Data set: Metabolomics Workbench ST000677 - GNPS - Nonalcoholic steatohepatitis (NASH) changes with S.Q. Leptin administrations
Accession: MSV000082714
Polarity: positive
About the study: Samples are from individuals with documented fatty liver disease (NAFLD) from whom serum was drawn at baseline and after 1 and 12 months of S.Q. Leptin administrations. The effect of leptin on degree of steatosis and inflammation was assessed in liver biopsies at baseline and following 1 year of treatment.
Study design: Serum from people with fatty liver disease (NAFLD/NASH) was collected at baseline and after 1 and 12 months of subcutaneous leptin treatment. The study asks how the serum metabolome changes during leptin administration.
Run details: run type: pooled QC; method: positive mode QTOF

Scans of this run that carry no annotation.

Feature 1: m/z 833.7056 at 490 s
strong (>30%): 833.7053
medium (5-30%): 184.0731 650.5342 774.5848
weak (<5%): 628.6013 640.5952 649.5275 650.6052 650.6376 671.6613 764.5956 774.5118 775.6528 823.6677

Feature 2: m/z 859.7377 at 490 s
strong (>30%): 801.6865
medium (5-30%): 184.0722 859.7380

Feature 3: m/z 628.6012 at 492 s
strong (>30%): 628.5920
medium (5-30%): 262.2503 264.2677 411.3477 439.3713 593.5400
weak (<5%): 329.2935 340.2928 341.2934 439.3944 546.3630 593.5664 598.5715 610.6022

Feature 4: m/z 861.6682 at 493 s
strong (>30%): 803.6891 861.6688
medium (5-30%): 184.0719 802.6051 823.6755 824.6857
weak (<5%): 678.6073 764.5904 774.6265 802.5347 802.6673 802.7054 803.6249 831.6326

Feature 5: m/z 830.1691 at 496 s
strong (>30%): 184.0727 649.6322 811.6886 823.6644 824.6675 830.1682
medium (5-30%): 264.2698 631.6248 633.6374 641.5969 764.5882 771.4860 777.6129 812.6979

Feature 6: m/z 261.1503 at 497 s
strong (>30%): 98.9753 99.9784 140.0034 158.9962 159.0323 159.9997 160.0354 201.0058 244.1585
medium (5-30%): 141.0009 141.0118 159.0443

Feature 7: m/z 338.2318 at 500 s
strong (>30%): 59.0621
medium (5-30%): 60.0665 60.0825 256.2635 303.3048 321.1977 321.3204
weak (<5%): 149.0239 279.1528

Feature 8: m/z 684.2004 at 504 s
strong (>30%): 684.2057
medium (5-30%): 341.0189 355.0716 429.0891
weak (<5%): 207.0337 221.0855 267.0011 281.0524 295.1011 400.9819 648.6325 666.6404

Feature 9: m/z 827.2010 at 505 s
strong (>30%): 184.0729 815.7001 816.7033 827.1909
medium (5-30%): 654.5987 654.6279 655.6226 778.6016 778.6303 779.6060
weak (<5%): 779.6460

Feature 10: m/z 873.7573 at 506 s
strong (>30%): 815.7015
medium (5-30%): 184.0722 873.7548

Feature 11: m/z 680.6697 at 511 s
strong (>30%): 680.6652
medium (5-30%): 59.0625 383.3166 407.3173 551.3311 575.5042 607.3918 663.4553
weak (<5%): 381.3025 409.3314 435.3469 495.2677 547.4767 604.6069

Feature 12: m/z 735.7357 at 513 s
strong (>30%): 735.7357
medium (5-30%): 88.1132 282.2771 339.2942 630.6261
weak (<5%): 184.0763 262.2472 264.2729 610.2694 648.6232 648.6427 675.5489 718.5273 733.2599

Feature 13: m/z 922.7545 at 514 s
strong (>30%): 644.5928 837.6827 922.7522
medium (5-30%): 778.6077 840.7004

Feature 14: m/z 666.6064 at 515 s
strong (>30%): 631.5635
medium (5-30%): 337.2761 339.2875 367.3170 369.3494 648.6339 649.5834
weak (<5%): 365.3068

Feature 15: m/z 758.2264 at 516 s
strong (>30%): 758.2231
medium (5-30%): 184.0732 281.0516 429.0880 503.1080
weak (<5%): 147.0645 207.0257 221.0824 295.0950 326.9693 341.0165 355.0721 400.9890 415.0374

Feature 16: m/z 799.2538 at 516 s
strong (>30%): 799.2473
medium (5-30%): 59.0631 184.0708 391.2925 392.2954
weak (<5%): 149.0246 150.0275 167.0309 391.2589 392.2753 409.3518 760.5889 780.5571 782.5576

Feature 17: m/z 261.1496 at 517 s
strong (>30%): 98.9741 99.9774 140.0003 158.9983 160.0370
medium (5-30%): 54.9860 98.9835 141.0032 159.0342 159.9973

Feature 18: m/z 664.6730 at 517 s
strong (>30%): 664.6646
medium (5-30%): 59.0626 279.2859 496.2685 552.3336 608.3936 646.6446
weak (<5%): 278.2857 280.2918 495.2600 628.6252 629.5357 629.5767 647.5352

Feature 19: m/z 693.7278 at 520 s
strong (>30%): 414.2704 415.2794 658.5853 693.7271
medium (5-30%): 88.1129 301.1415 302.1366 302.1591 395.3562 413.2684 630.6234 648.6381 658.6038 675.6424

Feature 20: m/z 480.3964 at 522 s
strong (>30%): 88.1118 480.3947
medium (5-30%): 89.1153 89.1238 167.9913 462.2462
weak (<5%): 90.1211 298.1295

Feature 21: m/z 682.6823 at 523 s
strong (>30%): 619.6243 665.4601 682.6812
medium (5-30%): 59.0632 264.2701 265.2707 465.3917 493.4337 497.2611 553.3408 601.6038 609.3979 637.6341 647.6167

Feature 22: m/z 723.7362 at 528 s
strong (>30%): 663.4542 706.5059 723.7283
medium (5-30%): 59.0616 88.1126 369.3566 495.2599 551.3271 607.3900 618.6138
weak (<5%): 370.3552 582.5316 608.5741 636.6282

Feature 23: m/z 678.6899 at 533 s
strong (>30%): 660.6639 678.6828
medium (5-30%): 59.0623 293.3017 580.5374 642.6370 643.6583 661.4551 661.6713
weak (<5%): 292.2986 294.3128 367.3221 643.5462 643.5822

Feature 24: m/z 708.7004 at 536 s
strong (>30%): 708.6954
medium (5-30%): 59.0627 409.3304 411.3477 435.3480 575.5032 632.6318
weak (<5%): 264.2684 437.3633 463.3790 547.4726 603.5362 650.6445 706.4377

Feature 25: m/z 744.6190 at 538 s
strong (>30%): 184.0716 310.3132 337.2707 521.4517 603.5323
medium (5-30%): 308.2991 339.2888 423.3928 471.3581 473.3612 499.3824 501.3936 727.5150 727.5513

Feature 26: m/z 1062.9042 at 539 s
strong (>30%): 672.6259 1062.9062
medium (5-30%): 413.2663

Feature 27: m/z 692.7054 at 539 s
strong (>30%): 301.1419 413.2658 414.2702 692.7037
medium (5-30%): 59.0624 302.1466
weak (<5%): 657.5798 674.6465

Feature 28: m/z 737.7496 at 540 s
strong (>30%): 737.7507
medium (5-30%): 88.1125 632.6328 650.6366
weak (<5%): 264.2712 702.5734 702.5952 720.5211 720.5961

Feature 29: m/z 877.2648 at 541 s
strong (>30%): 877.2674
medium (5-30%): 184.0720
weak (<5%): 59.0623 60.0623 577.5108 603.5402 605.4799 758.1851 808.5573 817.5414 817.6206 818.5992 818.6379 838.6799

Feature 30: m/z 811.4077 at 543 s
strong (>30%): 811.4058
medium (5-30%): 184.0729 709.3768
weak (<5%): 185.0777 628.5291 693.3672 752.5107 794.6367

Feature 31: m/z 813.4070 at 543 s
strong (>30%): 184.0731 813.4061
medium (5-30%): 711.3782
weak (<5%): 185.0753 709.3867 795.6949

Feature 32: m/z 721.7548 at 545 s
strong (>30%): 580.5414 721.7487
medium (5-30%): 59.0622 88.1124 184.0741 337.2809 397.2650 397.2828 538.5000 622.6420 634.6467 686.6212
weak (<5%): 124.9349 686.5944

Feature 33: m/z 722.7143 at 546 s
strong (>30%): 722.7149
medium (5-30%): 59.0624 425.3625
weak (<5%): 423.3494 437.3614 449.3660 463.3788 547.4789 575.4877 575.5098 589.5100 646.6444 704.7042 705.5021

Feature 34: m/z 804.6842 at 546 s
strong (>30%): 804.6871
medium (5-30%): 184.0728 413.2679 414.2697 575.5082 745.4829
weak (<5%): 495.4489 547.4697 573.4868 577.5173 601.5009 621.4850 787.6591

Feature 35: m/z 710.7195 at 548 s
strong (>30%): 411.3461 439.3797 465.3924 493.4247 521.4558
medium (5-30%): 437.3668 467.4135 549.4948

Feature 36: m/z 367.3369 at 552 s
strong (>30%): 88.1125 89.1159
medium (5-30%): 367.3409

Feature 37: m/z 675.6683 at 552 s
strong (>30%): 360.3528 640.6307
medium (5-30%): 675.6681
weak (<5%): 658.6376

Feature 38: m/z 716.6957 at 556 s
strong (>30%): 716.6942
medium (5-30%): 59.0624

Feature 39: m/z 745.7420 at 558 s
strong (>30%): 745.7333
medium (5-30%): 88.1133 184.0714 687.5673
weak (<5%): 88.0762 489.4088 604.5479 640.5994 640.6369 641.6233 641.6537 685.4322 727.6349

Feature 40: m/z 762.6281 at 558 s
strong (>30%): 463.3789 465.3948 491.4119 573.4894 601.5201 680.6227
medium (5-30%): 184.0726 489.3957 517.4298 519.4431 545.4577 547.4712 575.5054 745.6339

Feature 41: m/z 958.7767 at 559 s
strong (>30%): 680.6235
medium (5-30%): 301.1400

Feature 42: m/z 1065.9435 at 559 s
strong (>30%): 391.2858 640.6276 675.6713
medium (5-30%): 184.0728 279.1650 640.6599 658.6450 675.6434 680.6122 1005.6385 1048.8427
weak (<5%): 149.0238 1000.8305

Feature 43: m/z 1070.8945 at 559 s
strong (>30%): 413.2682 680.6221 1070.8960
weak (<5%): 663.4631

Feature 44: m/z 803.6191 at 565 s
strong (>30%): 413.2671 803.6221
weak (<5%): 59.0627 785.7499

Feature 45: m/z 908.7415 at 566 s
strong (>30%): 908.7424
medium (5-30%): 597.4874 599.5026 891.7115
weak (<5%): 184.0724 337.2756 573.4883 587.4684 601.5185 611.4637 613.4824 621.4871 623.5039 873.6998

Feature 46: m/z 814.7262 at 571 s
strong (>30%): 517.4252 519.4419 521.4574 597.4883 599.5037 797.6642
medium (5-30%): 184.0731 493.4259 515.4114 543.4439 545.4551 569.4592 571.4748 573.4896

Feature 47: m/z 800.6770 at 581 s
strong (>30%): 577.5173 800.6801
medium (5-30%): 501.3940 527.4106

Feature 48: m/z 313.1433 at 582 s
strong (>30%): 91.0541 149.0219 313.1435
medium (5-30%): 205.0854

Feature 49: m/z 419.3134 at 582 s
strong (>30%): 149.0238 419.3168
medium (5-30%): 57.0721 71.0863 127.1457 167.0295 275.1864 384.3291
weak (<5%): 85.1014 127.1543 153.1006 340.9415

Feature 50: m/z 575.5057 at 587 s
strong (>30%): 575.5032
medium (5-30%): 149.0222 205.0852 279.1590 280.1623
weak (<5%): 109.1017 150.0253 206.0884 239.2315 263.2345 296.1825 297.1900 313.2772

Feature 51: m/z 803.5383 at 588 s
strong (>30%): 413.2626
medium (5-30%): 184.0735 467.4214 493.4250 495.4523 521.4583 547.5261 549.5015 576.4941 577.5153 580.5354 743.4454 745.6291

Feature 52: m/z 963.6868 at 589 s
strong (>30%): 963.6946
medium (5-30%): 652.5408 946.7604
weak (<5%): 88.1121 574.4969 626.5197 650.5126 651.5304 654.5546 661.4681 685.4280 685.4609 847.6895 960.7144

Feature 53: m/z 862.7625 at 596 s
strong (>30%): 551.5038
medium (5-30%): 549.4864 575.5040 577.5212 589.4854 845.7242

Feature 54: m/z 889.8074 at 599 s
strong (>30%): 577.5211 578.5244 872.7474
medium (5-30%): 576.5076 616.5032

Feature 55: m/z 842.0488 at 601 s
strong (>30%): 184.0715 553.5023 575.5043 579.5366 580.5435
medium (5-30%): 523.4521 569.4303 571.4563 573.4858 575.4861 577.5292 599.5182 823.7648 825.6861

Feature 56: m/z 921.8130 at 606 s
strong (>30%): 575.5046 576.5078 624.5087 648.5093 904.7509
medium (5-30%): 311.2381 312.2414 313.2733 599.5046 600.5086 622.4934 623.5062 647.5069 650.5237

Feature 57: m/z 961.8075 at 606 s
strong (>30%): 961.8011
medium (5-30%): 901.7122 903.7315
weak (<5%): 59.0623 876.7155 902.6711 944.8173 958.7094

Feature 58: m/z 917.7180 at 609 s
strong (>30%): 88.1128 604.5391
medium (5-30%): 89.1160 601.5226 602.5253 603.5385 900.7751

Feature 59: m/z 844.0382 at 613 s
strong (>30%): 184.0705 547.4597 571.4680 601.5139 825.8669 827.7622
medium (5-30%): 523.4805 599.4957

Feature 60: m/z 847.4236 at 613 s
strong (>30%): 547.4732 548.4783 549.4885 550.4926 573.4890 574.4929 575.5049 576.5082 601.5212 602.5243
medium (5-30%): 551.5054 552.5089 578.5219 830.7339

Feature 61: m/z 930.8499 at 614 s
strong (>30%): 930.8472
medium (5-30%): 102.1280
weak (<5%): 74.0980 88.1135 601.5118 625.5273 648.6360 650.6287 912.8445 912.8836 927.7363 927.7695 927.8024 927.8640

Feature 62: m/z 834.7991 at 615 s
strong (>30%): 535.4746 537.4903 549.4893 561.4896 563.5058 575.5054
medium (5-30%): 547.4728 577.5198 589.5214 603.5359 817.7331

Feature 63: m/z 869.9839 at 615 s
strong (>30%): 265.2729 523.4698 537.4684 537.5013 551.4955 561.5014 563.5129 573.5013 575.5024 575.5248 580.5370 588.5917 599.4964 782.5916

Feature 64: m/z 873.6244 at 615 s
strong (>30%): 573.4903 574.4932 575.5040 576.5074 577.5208 578.5236 599.5051 600.5085 602.5233 856.7498
medium (5-30%): 261.2224 263.2382 601.5228 838.7409

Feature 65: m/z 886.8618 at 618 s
strong (>30%): 587.5054 589.5203 599.5060 601.5211 869.7648
medium (5-30%): 591.5360 603.5384 851.7530
weak (<5%): 263.2366 615.5369

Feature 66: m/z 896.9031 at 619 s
strong (>30%): 551.5056 623.5059
medium (5-30%): 311.2372 313.2736 575.5045 577.5214 599.5042 879.7449
weak (<5%): 597.4921

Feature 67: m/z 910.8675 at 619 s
strong (>30%): 589.5210 591.5358 623.5026 828.7075 892.8522 893.7621
medium (5-30%): 563.5038 565.5205 577.5195 611.5063 612.6115 613.5168 625.5220 637.5220

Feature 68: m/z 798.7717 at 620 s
strong (>30%): 524.4781 525.4802 552.5087 553.5112
medium (5-30%): 496.4445 497.4502 523.4728 551.5042 581.5440

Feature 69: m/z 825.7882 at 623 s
strong (>30%): 524.4789 525.4806 526.4868 550.4951 551.4920 552.4966 579.5278
medium (5-30%): 523.4666 549.4892 553.5134 554.5159 578.5267 580.5331

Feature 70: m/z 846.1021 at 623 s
strong (>30%): 548.4666 549.4722 549.4941 551.5143 572.4808 573.4825 575.4784 575.5300 577.5184 828.8101 829.7206
medium (5-30%): 600.4897 601.5174 827.7743

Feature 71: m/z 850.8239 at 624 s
strong (>30%): 550.4927 551.4974 552.5078 553.5110 575.5056 576.5078 577.5109 578.5230 579.5261
medium (5-30%): 549.4885 604.5402 605.5438 833.7537
weak (<5%): 848.0530

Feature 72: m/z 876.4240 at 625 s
strong (>30%): 575.5045 576.5073 577.5140 578.5221 579.5263 601.5201 602.5234 603.5272
medium (5-30%): 604.5394 605.5428 858.7673 859.7697
weak (<5%): 263.2375

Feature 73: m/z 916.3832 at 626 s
strong (>30%): 611.8801 612.8868 613.8929
medium (5-30%): 610.8757 614.8962

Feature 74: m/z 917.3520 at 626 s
strong (>30%): 612.8870 613.8934 917.3492
medium (5-30%): 611.8825 614.8983

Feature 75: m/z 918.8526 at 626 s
strong (>30%): 613.8929 614.8974
medium (5-30%): 612.8878 918.8516
weak (<5%): 615.9003

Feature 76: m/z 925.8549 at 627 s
strong (>30%): 577.5222 578.5248 603.5374 604.5407 626.5250 908.7833
medium (5-30%): 287.2374 606.5542 623.5060 624.5101 625.5222 627.5352 628.5403 652.5412

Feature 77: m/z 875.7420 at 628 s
strong (>30%): 575.5034 576.5068 577.5184 578.5216 601.5192 602.5227 858.7652
medium (5-30%): 263.2370 552.5074 574.4920 580.5386 603.5364 604.5377 840.7548

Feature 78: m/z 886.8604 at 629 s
strong (>30%): 565.5186 587.5015 589.5154 601.5165 613.5200 868.8463 869.7657
medium (5-30%): 287.2361 563.5031 575.5071 577.5214 599.5017 602.5252 612.6130

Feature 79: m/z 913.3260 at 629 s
strong (>30%): 609.8673 913.3258
medium (5-30%): 591.5320 592.5418 608.8603 610.8746 611.8815 612.8818 894.8670 895.8632
weak (<5%): 264.2664 613.8889 614.6251 625.5189

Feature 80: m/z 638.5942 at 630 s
strong (>30%): 369.3518
medium (5-30%): 161.1334 339.2923 563.4374 603.5471 621.3014 621.3476 638.5856
weak (<5%): 509.1780

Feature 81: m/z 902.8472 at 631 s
strong (>30%): 578.5223 579.5264 601.5151 602.5220 603.5271 604.5387 605.5421 628.5383 629.5427 885.7825
medium (5-30%): 577.5177 600.5076 607.5566 867.7738

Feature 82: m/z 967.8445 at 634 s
strong (>30%): 882.7672 967.8544
medium (5-30%): 885.7754 950.8312
weak (<5%): 59.0627 599.5124 668.5842 670.5893 881.7588 907.7329 909.8055

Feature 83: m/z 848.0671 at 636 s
strong (>30%): 547.4547 548.4620 549.4959 550.4911 551.4877 574.5052 575.5058 576.4994 830.8177
medium (5-30%): 549.5166 551.5143 577.5195 602.5303 830.7298

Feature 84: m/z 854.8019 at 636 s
strong (>30%): 580.5308 854.8011
medium (5-30%): 552.5069 553.5070 554.5168 555.5201 578.5238 579.5269 581.5327
weak (<5%): 551.5021

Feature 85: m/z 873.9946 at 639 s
strong (>30%): 574.4907 575.5020 576.5074 599.5015 600.5095 856.7502
medium (5-30%): 573.4872 577.5237 578.5259 601.5209 602.5259 603.5470 856.8566
weak (<5%): 574.5934

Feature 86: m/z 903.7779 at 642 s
strong (>30%): 601.5207 602.5244 603.5358 604.5386 605.5526 606.5547 886.7999
medium (5-30%): 576.5093 577.5214 578.5241 629.5525 630.5560 868.7872 900.9356

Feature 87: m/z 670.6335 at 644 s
strong (>30%): 370.3578 371.3584 372.3632 670.6310
medium (5-30%): 369.3514 373.3690

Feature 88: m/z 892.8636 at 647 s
strong (>30%): 577.5203 591.5323 592.5409 593.5472 604.5383 605.5438 619.5647
medium (5-30%): 578.5219 579.5247 590.5215 594.5568 595.5599 603.5353 618.5553

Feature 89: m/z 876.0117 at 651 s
strong (>30%): 575.5026 576.5070 577.5172 578.5228 601.5165 602.5235
medium (5-30%): 603.5416 604.5373 858.7534 858.7829

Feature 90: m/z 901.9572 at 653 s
strong (>30%): 601.5212 602.5221 604.5416
medium (5-30%): 578.5260 600.5104 603.5333 627.5307 628.5408 884.7580 884.7883
weak (<5%): 577.4996 602.6276

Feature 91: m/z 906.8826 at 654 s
strong (>30%): 577.5204 604.5394 605.5450 606.5555 607.5605 633.5813
medium (5-30%): 578.5214 603.5362 608.5721 609.5740 632.5699 889.8150
weak (<5%): 579.5294
